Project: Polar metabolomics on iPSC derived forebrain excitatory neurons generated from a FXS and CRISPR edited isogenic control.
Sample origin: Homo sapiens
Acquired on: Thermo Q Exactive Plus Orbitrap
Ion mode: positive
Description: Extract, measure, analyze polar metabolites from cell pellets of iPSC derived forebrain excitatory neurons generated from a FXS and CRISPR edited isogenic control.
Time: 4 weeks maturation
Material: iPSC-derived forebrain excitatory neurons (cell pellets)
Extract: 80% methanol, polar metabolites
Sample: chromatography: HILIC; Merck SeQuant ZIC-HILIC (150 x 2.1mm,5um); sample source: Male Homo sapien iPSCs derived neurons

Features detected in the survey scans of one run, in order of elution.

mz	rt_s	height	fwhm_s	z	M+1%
158.118	3	4.1e5	51	-	-
202.108	3	1.1e5	112	-	-
136.087	4	4.5e5	31	-	-
140.082	4	4.1e5	112	-	-
122.071	4	3.6e5	112	-	-
154.098	4	1.8e5	112	-	-
150.103	4	1.8e5	112	-	-
179.093	4	1.4e5	112	-	-
126.103	4	1.3e5	111	-	-
166.098	4	1.3e5	111	-	-
168.113	4	8.4e4	111	-	-
164.118	9	3.0e4	10	-	-
107.061	10	3.3e5	12	-	-
278.248	10	2.4e4	7	-	-
184.133	12	3.2e4	10	-	-
135.055	12	2.5e4	16	-	-
99.092	13	1.4e5	112	-	-
206.093	13	2.5e4	16	-	-
176.107	13	2.3e4	12	-	-
182.118	15	3.8e4	96	-	-
145.076	15	3.6e4	20	-	-
123.081	15	2.7e4	16	-	-
221.103	15	2.6e4	10	-	-
103.095	15	2.5e4	6	-	-
291.243	15	2.3e4	12	-	-
157.046	16	3.2e4	15	-	-
184.064	16	3.0e4	10	-	-
108.064	16	2.8e4	13	-	-
129.139	16	2.8e4	6	-	-
152.093	16	2.7e4	16	-	-
71.061	16	2.7e4	10	-	-
126.111	16	2.6e4	16	-	-
208.023	18	6.4e4	7	-	-
269.211	19	4.1e4	45	-	-
203.184	20	3.3e4	36	-	-
178.115	20	3.0e4	15	-	-
438.379	22	3.3e4	9	-	-
88.051	22	2.5e4	13	-	-
107.061	23	4.0e5	89	-	-
85.077	23	2.3e5	112	-	-
212.103	23	8.6e4	16	-	-
197.103	23	3.5e4	22	-	-
179.118	23	3.3e4	22	-	-
159.121	23	2.6e4	17	-	-
123.075	25	2.9e4	15	-	-
212.087	26	3.2e4	12	-	-
278.248	26	3.1e4	15	-	-
124.059	26	2.7e4	7	-	-
133.097	26	2.7e4	19	-	-
164.071	28	3.2e4	20	-	-
173.092	28	3.1e4	16	-	-
200.128	29	3.9e4	19	-	-
164.118	29	2.7e4	12	-	-
237.164	31	3.6e4	32	-	-
179.082	31	3.1e4	15	-	-
130.164	31	2.9e4	20	-	-
409.271	31	2.3e4	17	-	-
189.123	32	3.4e4	12	-	-
122.081	32	3.1e4	23	-	-
158.986	32	2.8e4	7	-	-
183.078	34	3.4e4	20	-	-
74.099	34	3.1e4	7	-	-
147.080	34	3.0e4	13	-	-
177.066	34	2.7e4	13	-	-
332.185	34	2.6e4	6	-	-
124.087	35	4.8e5	9	-	-
223.119	35	4.0e4	19	-	-
108.064	35	3.2e4	26	-	-
74.072	35	2.6e4	12	-	-
190.098	35	2.6e4	13	-	-
152.093	35	2.5e4	10	-	-
279.101	35	2.5e4	13	-	-
198.149	36	2.9e5	101	1	15
150.066	36	1.0e5	111	-	-
219.124	36	3.3e4	12	-	-
126.128	36	2.9e4	12	-	-
188.107	36	2.8e4	13	-	-
121.076	38	8.7e4	108	-	-
200.093	38	3.8e4	17	-	-
152.057	38	2.5e4	10	-	-
136.087	39	3.4e5	80	-	-
134.097	39	3.4e4	16	-	-
271.143	39	3.4e4	36	-	-
228.196	39	2.8e4	45	-	-
206.118	39	2.8e4	25	-	-
149.090	39	2.5e4	13	-	-
161.071	41	3.7e4	44	-	-
178.115	41	3.4e4	22	-	-
170.081	41	3.0e4	25	-	-
128.954	42	5.1e5	31	-	-
170.129	42	3.8e4	34	-	-
192.102	42	3.4e4	36	-	-
234.149	42	3.4e4	20	-	-
225.123	42	3.3e4	10	-	-
159.121	42	3.3e4	10	-	-
157.046	42	3.2e4	13	-	-
101.060	44	3.9e4	80	-	-
114.128	45	1.8e5	111	-	-
203.121	45	7.9e4	51	-	-
118.083	45	7.7e4	10	-	-
187.144	45	4.3e4	12	-	-
421.173	45	3.2e4	38	-	-
139.087	47	1.4e5	112	-	-
208.023	47	7.4e4	22	-	-
154.061	47	3.7e4	102	-	-
193.095	47	3.6e4	26	-	-
71.061	47	3.3e4	17	-	-
156.113	47	3.3e4	25	-	-
236.035	47	3.1e4	17	-	-
203.093	47	2.9e4	6	-	-
171.077	47	2.9e4	13	-	-
162.066	47	2.7e4	32	-	-
192.124	48	3.6e4	28	-	-
173.129	48	3.5e4	36	-	-
105.074	48	2.9e4	25	-	-
274.910	50	3.2e4	7	-	-
193.002	50	2.8e4	12	-	-
129.055	51	4.8e4	85	-	-
107.049	51	2.6e4	9	-	-
278.248	53	4.1e4	15	-	-
157.989	53	3.3e4	99	-	-
139.061	53	3.2e4	28	-	-
326.280	53	2.6e4	19	-	-
126.074	53	2.4e4	19	-	-
128.082	54	1.6e5	112	-	-
130.154	54	6.3e4	35	-	-
232.119	54	3.7e4	48	-	-
197.103	54	3.7e4	50	-	-
208.170	54	3.3e4	39	-	-
142.061	54	3.2e4	12	-	-
409.271	54	3.1e4	6	-	-
174.055	54	3.1e4	9	-	-
123.081	54	3.0e4	6	-	-
212.103	55	8.0e4	25	-	-
196.133	55	4.0e4	85	-	-
189.123	55	3.4e4	22	-	-
146.060	55	3.1e4	25	-	-
136.112	55	3.1e4	55	-	-
188.129	57	4.0e4	22	-	-
227.139	57	3.2e4	13	-	-
124.059	57	2.6e4	12	-	-
128.144	57	2.6e4	17	-	-
192.047	58	4.6e4	16	-	-
153.114	58	4.1e4	87	-	-
238.180	58	3.3e4	47	-	-
114.111	58	2.6e4	26	-	-
177.066	58	2.4e4	10	-	-
319.054	60	3.5e4	20	-	-
169.068	60	2.6e4	22	-	-
146.118	63	9.8e4	101	-	-
158.093	64	3.5e4	10	-	-
149.060	64	3.3e4	26	-	-
178.131	66	3.0e4	9	-	-
406.202	66	2.7e4	6	-	-
212.103	67	8.1e4	26	-	-
130.164	67	7.4e4	28	-	-
131.156	67	5.4e4	31	-	-
296.051	67	3.6e4	89	-	-
210.124	67	3.4e4	45	-	-
131.165	67	3.0e4	15	-	-
234.149	67	2.8e4	16	-	-
177.139	67	2.8e4	12	-	-
95.086	67	2.5e4	10	-	-
140.107	69	4.7e4	98	-	-
163.075	69	4.1e4	95	-	-
107.050	69	2.7e4	12	-	-
335.158	70	3.6e4	32	-	-
205.086	70	2.9e4	12	-	-
228.196	71	3.6e4	34	-	-
209.103	71	3.4e4	31	-	-
127.062	71	2.9e4	16	-	-
118.082	73	8.3e4	44	-	-
85.051	73	3.2e4	15	-	-
180.150	73	2.7e4	13	-	-
238.119	73	2.3e4	7	-	-
143.118	76	8.4e4	111	-	-
193.002	76	3.7e4	47	-	-
162.066	76	3.4e4	34	-	-
184.133	76	3.0e4	41	-	-
186.113	76	3.0e4	20	-	-
152.118	76	2.4e4	20	-	-
102.092	77	3.8e5	111	-	-
192.009	77	4.8e4	31	-	-
209.201	77	3.7e4	35	-	-
164.071	77	3.3e4	25	-	-
89.060	77	2.8e4	19	-	-
141.139	77	2.7e4	23	-	-
124.051	77	2.4e4	13	-	-
326.280	79	3.4e4	10	-	-
159.100	80	3.6e4	31	-	-
137.090	80	3.6e4	66	-	-
277.095	80	3.5e4	31	-	-
142.061	80	3.3e4	39	-	-
203.093	80	3.3e4	25	-	-
197.092	80	2.8e4	13	-	-
187.144	82	3.3e4	39	-	-
127.098	82	3.3e4	16	-	-
337.296	83	5.1e4	41	-	-
160.087	83	3.4e4	22	-	-
206.118	83	2.7e4	26	-	-
178.130	85	3.6e4	29	-	-
193.122	85	3.6e4	15	-	-
173.129	85	3.5e4	35	-	-
170.129	85	3.2e4	25	-	-
124.059	85	3.0e4	13	-	-
128.144	85	2.7e4	29	-	-
225.131	86	1.0e5	71	-	-
168.076	86	8.1e4	36	-	-
212.103	86	7.3e4	19	-	-
157.046	86	3.4e4	13	-	-
234.149	86	2.7e4	10	-	-
236.035	86	2.3e4	10	-	-
149.074	87	3.3e4	13	-	-
219.124	87	2.9e4	15	-	-
335.196	87	2.9e4	12	-	-
173.079	87	2.8e4	9	-	-
438.378	87	2.5e4	17	-	-
118.082	89	8.7e4	39	-	-
178.114	89	4.2e4	12	-	-
226.122	89	3.8e4	48	-	-
232.170	89	2.9e4	22	-	-
134.118	90	3.8e4	66	-	-
252.025	90	3.7e4	54	-	-
141.983	90	3.4e4	58	-	-
198.124	90	3.1e4	31	-	-
118.092	90	3.0e4	25	-	-
113.071	92	3.8e5	111	-	-
126.066	92	2.5e5	114	-	-
152.082	92	2.1e5	112	-	-
125.082	92	2.1e5	112	-	-
82.066	92	4.4e4	77	-	-
158.986	92	3.4e4	67	-	-
116.062	92	3.2e4	23	-	-
73.085	92	3.1e4	16	-	-
113.108	93	3.5e5	61	-	-
118.083	93	6.7e4	6	-	-
174.149	93	5.0e4	20	-	-
232.119	93	4.3e4	26	-	-
215.158	93	4.0e4	13	-	-
112.040	93	4.0e4	90	-	-
200.128	93	4.0e4	57	-	-
236.128	93	3.2e4	15	-	-
179.119	93	3.2e4	36	-	-
164.101	93	3.0e4	9	-	-
138.066	95	2.0e5	114	-	-
238.199	95	1.5e5	43	-	-
112.095	95	3.8e4	17	-	-
160.076	95	3.3e4	38	-	-
83.086	95	3.3e4	31	-	-
161.071	95	3.2e4	15	-	-
107.049	95	3.1e4	12	-	-
127.087	96	4.3e5	114	-	-
125.071	96	3.8e5	52	-	-
144.077	96	3.5e4	20	-	-
208.119	96	3.5e4	12	-	-
186.113	96	3.3e4	16	-	-
207.157	96	3.2e4	16	-	-
105.074	96	2.8e4	15	-	-
168.946	96	2.8e4	23	-	-
120.102	98	2.1e5	111	-	-
164.930	98	3.8e4	55	-	-
237.164	98	3.1e4	57	-	-
144.982	99	3.2e5	61	-	-
191.085	99	4.6e4	103	-	-
183.078	99	3.3e4	19	-	-
71.061	99	3.2e4	25	-	-
157.046	99	2.8e4	9	-	-
146.060	99	2.7e4	20	-	-
93.041	99	2.1e4	7	-	-
170.081	101	3.2e4	20	-	-
152.093	101	3.1e4	10	-	-
205.086	101	2.5e4	22	-	-
222.149	102	4.5e4	45	-	-
214.984	102	3.5e4	9	-	-
164.071	102	3.5e4	15	-	-
175.090	102	3.1e4	19	-	-
209.103	102	3.0e4	13	-	-
139.061	104	2.7e4	34	-	-
89.060	104	2.5e4	9	-	-
156.138	105	3.3e4	87	-	-
83.061	106	4.9e5	12	-	-
156.113	106	3.4e4	20	-	-
206.154	108	2.0e5	44	-	-
199.217	108	1.0e5	23	-	-
182.190	108	6.8e4	23	-	-
178.114	108	5.4e4	12	-	-
147.080	108	3.6e4	38	-	-
177.139	108	3.1e4	20	-	-
155.154	109	1.8e5	114	-	-
212.087	109	7.6e4	7	-	-
212.085	109	6.6e4	31	-	-
363.289	109	6.3e4	6	-	-
211.181	109	6.1e4	29	-	-
213.094	109	5.2e4	6	-	-
887.564	111	3.0e5	7	1	84
577.519	111	2.5e5	7	1	42
339.289	111	2.0e5	7	-	-
222.116	111	2.0e5	10	-	-
810.528	111	1.9e5	10	-	-
890.587	111	1.9e5	6	-	-
73.716	111	1.7e5	6	-	-
866.589	111	1.7e5	6	-	-
862.558	111	1.4e5	7	1	55
786.528	111	1.1e5	7	-	-
864.572	111	1.0e5	6	-	-
361.274	111	9.9e4	6	-	-
475.297	111	9.6e4	9	-	-
655.566	111	9.6e4	6	-	-
860.542	111	7.6e4	6	-	-
282.279	111	5.6e4	6	-	-
788.545	112	5.0e5	9	1	41
219.174	112	4.4e5	9	-	-
487.297	112	3.8e5	10	1	34
629.550	112	3.8e5	9	1	44
736.543	112	3.7e5	6	1	42
762.529	112	3.6e5	9	1	40
625.519	112	3.5e5	9	1	45
902.575	112	2.1e5	7	-	-
735.523	112	1.7e5	6	-	-
599.504	112	1.6e5	6	-	-
836.544	112	1.5e5	6	1	66
601.519	112	1.1e5	6	-	-
605.551	112	1.1e5	9	-	-
876.558	112	8.4e4	6	-	-
492.324	112	8.2e4	7	-	-
545.457	114	4.8e5	9	1	31
778.574	114	4.6e5	11	1	46
538.520	114	4.3e5	9	1	33
430.380	114	3.6e5	9	1	38
73.717	114	3.4e5	6	-	-
716.522	114	2.7e5	16	1	47
269.226	114	2.4e5	9	-	-
87.399	114	2.2e5	4	-	-
566.551	114	2.1e5	9	-	-
531.441	114	2.1e5	9	-	-
549.451	114	1.9e5	9	-	-
84.507	114	1.7e5	9	-	-
532.441	114	1.7e5	7	-	-
73.828	114	1.5e5	6	-	-
563.467	114	1.4e5	7	-	-
75.609	114	1.4e5	6	-	-
776.559	114	1.3e5	7	-	-
463.332	114	1.3e5	6	-	-
748.527	114	1.2e5	6	-	-
580.494	114	1.1e5	6	-	-
85.394	114	9.3e4	6	-	-
547.472	114	9.3e4	6	-	-
780.589	115	3.1e5	13	1	45
429.372	115	2.6e5	9	-	-
537.536	115	2.4e5	9	-	-
81.506	115	2.3e5	6	-	-
654.331	115	2.3e5	9	-	-
794.606	115	2.2e5	14	-	-
89.842	115	1.7e5	6	-	-
493.389	115	1.4e5	9	-	-
565.567	115	1.2e5	9	-	-
637.305	115	1.2e5	7	-	-
690.507	115	1.1e5	7	-	-
531.408	115	9.7e4	6	-	-
822.598	115	8.3e4	7	-	-
369.351	117	4.6e5	13	1	37
772.584	117	4.4e5	14	1	49
338.342	117	4.3e5	9	-	-
740.522	117	3.3e5	11	1	56
832.583	117	2.4e5	13	1	70
742.537	117	2.3e5	13	-	-
431.179	117	2.2e5	11	-	-
90.066	117	2.1e5	11	-	-
702.543	117	2.0e5	11	-	-
87.176	117	1.7e5	13	-	-
768.588	117	1.7e5	18	1	59
860.616	117	1.6e5	11	-	-
357.214	117	1.2e5	6	-	-
419.315	117	1.0e5	6	-	-
862.630	117	1.0e5	7	-	-
371.101	117	8.5e4	6	-	-
87.287	117	8.0e4	6	-	-
746.605	118	4.7e5	14	-	-
466.175	118	4.6e5	9	-	-
81.506	118	3.7e5	9	-	-
774.599	118	3.6e5	21	1	43
87.400	118	3.5e5	11	-	-
86.952	118	2.9e5	13	-	-
766.574	118	2.6e5	13	-	-
84.397	118	2.4e5	13	-	-
742.574	118	2.3e5	14	1	61
728.558	118	2.0e5	20	-	-
81.393	118	2.0e5	16	-	-
341.175	118	1.6e5	11	-	-
81.171	118	1.6e5	11	-	-
78.504	118	1.6e5	13	-	-
452.321	118	1.6e5	9	-	-
87.511	118	1.5e5	10	-	-
226.180	118	1.4e5	9	-	-
87.063	118	1.3e5	7	-	-
84.284	118	1.2e5	16	-	-
84.732	118	1.2e5	7	-	-
830.569	118	1.1e5	7	-	-
87.624	118	9.7e4	9	-	-
294.861	118	8.5e4	7	-	-
